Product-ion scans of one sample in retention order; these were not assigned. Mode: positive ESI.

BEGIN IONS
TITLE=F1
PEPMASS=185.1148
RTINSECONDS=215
107.060 100
110.078 74
118.939 78
END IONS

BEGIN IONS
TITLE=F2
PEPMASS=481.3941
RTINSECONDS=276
113.050 58
133.056 59
140.144 70
140.152 100
140.159 77
159.074 63
197.137 61
249.093 57
293.157 71
328.999 55
END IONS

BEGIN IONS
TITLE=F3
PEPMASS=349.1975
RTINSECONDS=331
97.060 67
97.067 67
149.110 79
151.110 100
183.101 62
212.134 70
221.117 62
224.073 75
256.118 62
266.176 69
END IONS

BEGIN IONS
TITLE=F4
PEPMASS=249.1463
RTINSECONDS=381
102.973 91
147.039 72
224.863 100
END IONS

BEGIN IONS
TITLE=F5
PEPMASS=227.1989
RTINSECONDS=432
95.081 42
95.087 96
95.093 99
95.099 51
95.106 22
95.112 16
116.925 19
127.977 100
181.079 46
END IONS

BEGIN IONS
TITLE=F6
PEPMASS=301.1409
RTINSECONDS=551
101.036 40
101.042 53
101.049 32
101.055 17
102.054 52
109.114 100
159.122 14
162.084 19
186.026 81
199.050 56
END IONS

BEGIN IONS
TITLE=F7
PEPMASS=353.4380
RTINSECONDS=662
115.023 77
153.997 59
165.017 61
174.986 82
222.034 84
224.026 82
226.027 76
239.052 100
240.025 74
310.299 89
END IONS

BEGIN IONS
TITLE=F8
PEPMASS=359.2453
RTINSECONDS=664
130.055 84
139.956 81
154.084 71
168.972 59
209.093 100
255.976 69
301.171 87
334.250 49
339.332 71
END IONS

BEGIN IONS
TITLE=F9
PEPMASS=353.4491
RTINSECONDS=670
97.060 62
97.067 90
97.073 62
157.094 68
159.002 95
161.019 94
163.089 97
170.993 82
223.874 100
253.968 84
END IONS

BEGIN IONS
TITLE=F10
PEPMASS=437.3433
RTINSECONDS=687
137.138 83
211.136 76
213.088 100
286.152 82
295.248 81
297.194 70
299.179 71
302.197 71
313.181 81
317.274 78
END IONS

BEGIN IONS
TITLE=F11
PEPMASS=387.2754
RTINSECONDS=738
120.963 68
150.970 100
166.980 90
174.961 68
176.991 87
185.040 87
197.074 77
201.008 68
341.183 77
385.333 85
END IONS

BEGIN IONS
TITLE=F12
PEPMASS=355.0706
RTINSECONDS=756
161.003 100
169.038 58
171.001 83
224.073 71
224.997 57
225.054 68
257.992 97
258.033 88
274.288 57
311.968 100
END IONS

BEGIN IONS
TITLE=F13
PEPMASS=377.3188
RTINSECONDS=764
120.070 64
123.103 82
125.126 70
171.109 100
183.101 63
222.138 68
224.159 59
239.160 63
251.192 86
266.891 72
END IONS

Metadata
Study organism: Fungi
Instrument: micrOTOF
Study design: Crude extracts of fungal strains isolated from the root endosphere of various plant species across Europe were profiled by UPLC-HR-ESI-MS/MS for chemotaxonomy. Each run is a different strain grown in pure culture, so there is no designed comparison between conditions.
Preparation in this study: Crude extracts of fungal pure cultures analysed by UPLC-HR-ESI-MS/MS on a micrOTOF instrument.
This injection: setting: root endosphere of plants, Europe; material: crude extract of pure culture; method: UPLC-HR-ESI-MS/MS micrOTOF
Project: Metabolomics-based chemotaxonomy of root endophytic fungi - UPLC-HR-ESI-MS/MS dataset
Keywords: Endophytes, Fungi
Repository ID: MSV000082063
